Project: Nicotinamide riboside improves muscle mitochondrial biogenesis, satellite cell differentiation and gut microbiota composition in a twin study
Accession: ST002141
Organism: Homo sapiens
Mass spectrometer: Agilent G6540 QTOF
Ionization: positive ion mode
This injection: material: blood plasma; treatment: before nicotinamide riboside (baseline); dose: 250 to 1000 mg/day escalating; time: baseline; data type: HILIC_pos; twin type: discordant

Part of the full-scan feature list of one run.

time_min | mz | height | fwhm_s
6.55 | 522.112 | 5.0e3 | 3
6.55 | 198.085 | 2.8e3 | 3
6.55 | 521.105 | 2.5e3 | 3
6.58 | 203.151 | 1.8e4 | 3
6.59 | 353.135 | 5.8e3 | 2
6.74 | 217.082 | 1.7e4 | 3
6.86 | 175.144 | 6.6e3 | 3
6.95 | 189.160 | 1.1e4 | 4
6.99 | 156.077 | 1.9e5 | 4
6.99 | 110.071 | 1.1e4 | 4
7.00 | 161.129 | 3.6e4 | 2
7.03 | 189.135 | 4.1e3 | 2
7.07 | 170.093 | 2.2e4 | 3
7.15 | 175.119 | 1.0e5 | 3
7.29 | 147.113 | 8.9e4 | 3
7.29 | 130.086 | 1.3e4 | 3
7.35 | 133.097 | 3.1e4 | 3
7.35 | 116.070 | 9.5e3 | 3
7.35 | 115.086 | 4.8e3 | 2
7.60 | 151.036 | 6.9e3 | 4
7.60 | 110.008 | 2.6e3 | 5
7.69 | 349.019 | 7.5e3 | 3
7.69 | 351.014 | 2.8e3 | 4
7.91 | 241.031 | 2.8e3 | 4
7.95 | 293.098 | 1.8e4 | 3
8.14 | 214.918 | 5.1e3 | 6
8.15 | 125.986 | 8.7e3 | 10
8.15 | 255.944 | 6.2e3 | 7
8.16 | 167.013 | 9.3e3 | 9
8.40 | 420.007 | 3.4e3 | 4
10.47 | 195.123 | 5.2e3 | 44
10.57 | 436.341 | 2.9e3 | 78
10.62 | 391.284 | 6.7e3 | 144
10.68 | 192.139 | 3.5e3 | 220
10.70 | 663.454 | 7.1e3 | 5
11.07 | 604.385 | 1.5e4 | 21
12.44 | 604.384 | 1.2e4 | 4
